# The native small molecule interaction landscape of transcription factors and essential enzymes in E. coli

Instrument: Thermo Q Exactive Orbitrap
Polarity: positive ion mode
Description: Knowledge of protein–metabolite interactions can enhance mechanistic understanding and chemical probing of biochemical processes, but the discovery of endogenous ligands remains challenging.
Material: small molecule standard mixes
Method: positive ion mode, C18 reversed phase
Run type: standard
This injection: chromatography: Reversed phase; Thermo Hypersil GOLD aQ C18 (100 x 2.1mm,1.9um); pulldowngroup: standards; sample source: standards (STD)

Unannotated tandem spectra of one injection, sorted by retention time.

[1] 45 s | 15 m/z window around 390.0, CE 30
strong (>30%): 61.011 79.022 149.023 150.951 178.946 196.957 216.978 218.976 275.038 276.981 332.857
medium (5-30%): 62.019 134.956 136.062 152.966 168.962 186.928 278.978

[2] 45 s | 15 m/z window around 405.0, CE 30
strong (>30%): 79.022 134.956 150.951 152.967 178.946 196.956 208.883 226.893 231.989 264.873 282.883 324.877 342.887
medium (5-30%): 62.019 136.062 168.962 340.896 352.848

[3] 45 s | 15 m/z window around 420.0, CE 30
strong (>30%): 57.071 71.086 79.022 85.102 149.023 226.942 244.952
medium (5-30%): 61.011 62.019 81.034 127.148 136.061 196.956 208.976 228.940 246.950 304.955 352.848

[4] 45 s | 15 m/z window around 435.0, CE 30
strong (>30%): 62.019 79.022 192.981 236.971 353.019 381.800
medium (5-30%): 51.941 61.011 136.062 137.046 186.928 208.976 210.990 241.952 243.950 254.981 259.961 336.804

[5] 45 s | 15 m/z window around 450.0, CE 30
strong (>30%): 61.011 62.019 71.086 79.022 81.034 149.024 150.951 167.034 178.945 207.992 251.981 368.027 431.084 446.988
medium (5-30%): 136.062 223.987 297.916 397.847

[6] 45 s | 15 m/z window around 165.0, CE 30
strong (>30%): 61.011 84.960 157.011
medium (5-30%): 55.935 72.938 90.948 97.008 102.971 105.935 116.966 120.981 123.945 130.982 132.958 139.000 141.016 159.006 159.013

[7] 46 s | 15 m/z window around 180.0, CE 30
strong (>30%): 61.011 79.022 134.956 150.951 152.966 168.961
medium (5-30%): 56.943 71.930 72.938 89.940 90.948 107.951 118.943 120.941 125.961 132.960 133.959 136.953

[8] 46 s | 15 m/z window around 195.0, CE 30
strong (>30%): 61.011 90.948 134.956 150.951 152.967 157.011 166.995 168.962 178.946 185.006 194.990
medium (5-30%): 62.019 72.938 79.022 89.060 125.002 163.977 177.957

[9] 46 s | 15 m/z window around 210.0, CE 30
strong (>30%): 157.011
medium (5-30%): 61.011 62.019 72.938 79.022 90.948 105.917 134.956 150.951 152.966 168.961 180.961 192.962
weak (<5%): 55.935 165.938 178.946 183.949 196.956

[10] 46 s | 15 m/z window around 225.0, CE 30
strong (>30%): 61.011 62.019 157.011 159.007 159.013 165.007 192.962 219.011 224.927
medium (5-30%): 116.966 130.982 144.997 158.954 171.026 193.969 196.933 224.128 224.952

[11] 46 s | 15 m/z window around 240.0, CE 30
strong (>30%): 84.960 180.984 185.006 186.928 226.893
medium (5-30%): 61.011 89.060 102.971 157.011 162.974 166.995 168.917 185.964 192.962 193.970 198.994 208.883 224.927

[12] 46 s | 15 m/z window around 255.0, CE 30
strong (>30%): 134.956 150.951 152.966 178.946 196.956
medium (5-30%): 61.011 72.938 79.022 89.940 90.948 133.959 152.951 168.961 194.961 197.958 198.954
weak (<5%): 176.950 195.959

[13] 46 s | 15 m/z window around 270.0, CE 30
strong (>30%): 61.011 62.019 79.022 122.071 152.057 195.949 208.883 213.959 218.868 226.894
medium (5-30%): 51.941 55.935 90.948 159.027 194.990 219.874 236.878 254.888

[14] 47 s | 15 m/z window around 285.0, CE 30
strong (>30%): 61.011 209.964 224.927 284.930
medium (5-30%): 51.941 55.935 62.019 89.060 90.948 150.951 165.938 180.961 183.949 196.932 218.869 226.894 227.974 274.909

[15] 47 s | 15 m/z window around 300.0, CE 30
strong (>30%): 61.011 62.019 79.022 136.062 192.962 193.970 213.885 218.868 223.943 224.927 225.886 234.988 237.959
medium (5-30%): 132.958 150.951 208.883 226.893 284.929

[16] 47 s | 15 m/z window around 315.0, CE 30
strong (>30%): 61.011 62.019 77.042 79.022 84.960 91.058 93.037 134.956 150.951 152.966 168.961 178.946 196.957 218.869 224.928 225.886 226.893 258.901

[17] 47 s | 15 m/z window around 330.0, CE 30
strong (>30%): 61.011 62.019 79.022 93.037 134.956 150.951 152.967 168.961 178.946 196.957 208.883 226.894 264.873 282.883
medium (5-30%): 72.938 136.062 254.889 313.885

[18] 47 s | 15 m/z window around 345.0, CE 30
strong (>30%): 136.062
medium (5-30%): 61.011 77.042 79.022 91.058 93.037 97.029 329.323
weak (<5%): 137.066 196.956 330.325

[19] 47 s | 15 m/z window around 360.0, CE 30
strong (>30%): 51.941 61.011 62.019 79.022 112.112 136.061 150.951 192.980 196.958 226.893 274.909 302.906 308.807 336.803
medium (5-30%): 225.885 236.970 296.883 352.848

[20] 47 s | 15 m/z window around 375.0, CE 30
strong (>30%): 62.019 79.022 150.951 168.962 213.886 225.886 226.893 313.884 352.846
medium (5-30%): 51.941 55.935 61.011 91.058 186.928 196.956 254.889 314.862 368.902

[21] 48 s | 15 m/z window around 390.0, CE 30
strong (>30%): 79.022 149.023 150.951 178.946 196.957 216.978 276.981 332.859
medium (5-30%): 61.011 71.086 136.062 152.967 168.962 186.928 218.977 275.038 278.980 389.325

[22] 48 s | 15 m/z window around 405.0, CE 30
strong (>30%): 62.019 79.022 134.956 136.062 150.951 178.946 196.956 208.884 226.893 231.989 264.873 282.882 324.876 336.803 342.888
medium (5-30%): 254.888 287.957 340.894

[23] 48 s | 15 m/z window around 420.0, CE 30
strong (>30%): 57.071 71.086 85.102 149.023
medium (5-30%): 61.011 62.019 79.022 127.148 136.062 147.729 150.951 155.262 226.894 226.942 244.952 297.818 306.380 352.848

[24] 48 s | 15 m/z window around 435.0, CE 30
strong (>30%): 62.019 79.022 91.762 136.062 192.981 196.957 236.970 381.799
medium (5-30%): 55.393 58.805 61.011 67.725 76.679 105.219 110.599 150.951 192.677 427.822

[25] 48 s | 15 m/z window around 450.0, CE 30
strong (>30%): 61.011 62.019 79.022 149.023 196.956
medium (5-30%): 71.086 103.626 110.005 112.406 130.743 132.805 136.062 167.035 256.463 336.803 392.806 405.043 419.796

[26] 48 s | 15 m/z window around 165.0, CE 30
strong (>30%): 61.011 84.960 157.011
medium (5-30%): 55.935 72.938 90.948 97.008 102.971 105.935 108.958 116.966 123.945 130.982 132.959 139.000 141.016 159.006 159.013

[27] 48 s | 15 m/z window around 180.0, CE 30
strong (>30%): 79.022 134.956 150.951 152.967 168.961
medium (5-30%): 56.943 61.011 71.930 72.938 89.940 90.948 107.951 118.943 120.941 125.961 132.959 133.959 136.952

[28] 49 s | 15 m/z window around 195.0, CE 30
strong (>30%): 61.011 90.948 134.956 150.951 152.966 157.011 166.995 168.961 185.006 194.990
medium (5-30%): 72.938 79.022 84.960 89.060 177.957 178.945 184.970 192.962

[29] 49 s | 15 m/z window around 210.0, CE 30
strong (>30%): 61.011 157.011
medium (5-30%): 55.935 62.019 72.938 90.948 105.917 118.925 134.956 150.951 152.967 168.962 176.984 178.946 180.961 183.949 192.962 196.956

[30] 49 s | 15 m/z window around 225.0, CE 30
strong (>30%): 61.011 62.019 157.011 159.007 159.013 165.007 176.070 192.962 224.927
medium (5-30%): 90.948 130.982 144.997 158.954 171.026 193.968 219.012 224.128 224.952
